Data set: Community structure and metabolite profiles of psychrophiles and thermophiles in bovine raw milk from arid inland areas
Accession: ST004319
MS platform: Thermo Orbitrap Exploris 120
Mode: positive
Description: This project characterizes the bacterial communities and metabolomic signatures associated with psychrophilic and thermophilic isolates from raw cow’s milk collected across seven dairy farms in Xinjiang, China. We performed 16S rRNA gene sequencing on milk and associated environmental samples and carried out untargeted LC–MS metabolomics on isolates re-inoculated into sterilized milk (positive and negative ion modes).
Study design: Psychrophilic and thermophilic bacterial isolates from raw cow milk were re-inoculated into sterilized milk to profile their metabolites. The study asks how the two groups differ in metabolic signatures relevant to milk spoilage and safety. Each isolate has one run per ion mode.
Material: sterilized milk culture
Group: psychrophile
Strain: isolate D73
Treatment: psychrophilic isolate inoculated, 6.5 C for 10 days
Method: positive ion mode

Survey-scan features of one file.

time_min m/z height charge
3.97 230.140 4.5e4 -
3.98 100.510 2.0e5 -
3.98 356.712 9.1e4 -
3.98 570.826 2.1e5 2
3.98 259.381 4.5e4 -
3.99 608.386 1.4e5 1
3.99 444.242 5.0e4 2
3.99 314.176 4.9e4 -
3.99 422.229 6.1e4 -
3.99 416.250 5.0e4 -
4.00 281.197 1.3e5 1
4.00 428.229 6.3e4 1
4.01 302.704 5.6e4 -
4.01 302.955 4.4e4 -
4.01 303.179 7.9e4 -
4.02 309.546 5.3e4 3
4.02 308.877 3.2e5 3
4.02 462.812 1.8e5 2
4.03 298.090 2.3e5 1
4.03 258.098 1.2e5 1
4.03 652.413 7.8e4 1
4.03 185.115 7.8e4 -
4.04 213.103 4.6e5 1
4.04 379.229 3.1e5 2
4.04 294.202 1.9e5 3
4.04 757.449 6.5e4 1
4.05 440.799 6.8e4 2
4.05 237.170 1.9e5 1
4.05 323.473 1.3e5 -
4.05 376.757 8.8e4 2
4.05 323.553 4.6e4 3
4.06 102.034 2.2e5 -
4.06 259.152 1.1e5 -
4.06 357.237 4.9e4 -
4.07 334.480 1.9e5 -
4.08 124.087 4.2e5 -
4.08 181.102 2.3e5 1
4.08 334.730 1.4e5 -
4.08 315.615 7.2e4 -
4.08 244.228 5.5e4 -
4.08 217.070 1.0e5 -
4.08 268.186 7.9e4 -
4.08 354.744 6.6e4 2
4.08 106.065 4.9e4 -
4.09 323.724 9.6e4 -
4.09 212.126 5.5e4 -
4.09 155.107 3.1e5 1
4.09 186.128 1.8e5 1
4.09 445.637 1.2e5 -
4.09 217.191 9.1e4 -
4.09 379.250 8.9e4 2
4.09 405.525 6.2e4 -
4.10 109.101 2.5e5 1
4.10 173.118 1.9e5 1
4.10 267.986 1.2e5 -
4.10 347.428 5.8e4 -
4.10 375.768 4.6e4 -
4.10 686.203 4.6e4 -
4.10 124.087 4.4e5 -
4.11 247.064 5.5e4 -
4.11 603.342 4.9e4 1
4.11 258.980 1.0e5 -
4.11 352.232 7.9e4 -
4.11 256.210 7.1e4 -
4.12 195.088 2.8e5 1
4.12 153.077 1.1e5 -
4.12 416.229 8.0e4 -
4.12 334.981 7.9e4 -
4.12 567.365 6.0e4 1
4.12 251.176 5.8e4 -
4.12 284.186 5.1e4 -
4.12 667.952 1.3e5 -
4.12 351.981 8.3e4 2
4.12 331.213 6.7e4 -
4.13 112.018 2.7e5 -
4.13 363.238 1.2e5 -
4.13 401.263 6.9e4 2
4.13 392.750 4.4e4 -
4.13 282.188 4.4e4 -
4.14 281.987 5.4e4 -
4.14 560.272 5.1e4 -
4.14 445.971 9.2e4 -
4.14 259.181 7.6e4 -
4.14 315.816 6.8e4 -
4.14 363.489 6.8e4 -
4.14 330.228 4.9e4 -
4.15 452.227 1.7e5 1
4.15 857.466 1.5e5 1
4.15 238.121 8.6e4 -
4.15 725.469 6.6e4 1
4.15 430.961 5.0e4 -
4.15 270.686 4.9e4 -
4.15 316.017 4.4e4 -
4.15 182.191 3.9e5 -
4.15 267.785 1.4e5 -
4.15 423.276 9.4e4 2
4.15 173.079 7.3e4 -
4.16 362.988 1.1e5 -
4.16 668.453 1.0e5 -
4.16 298.223 6.8e4 -
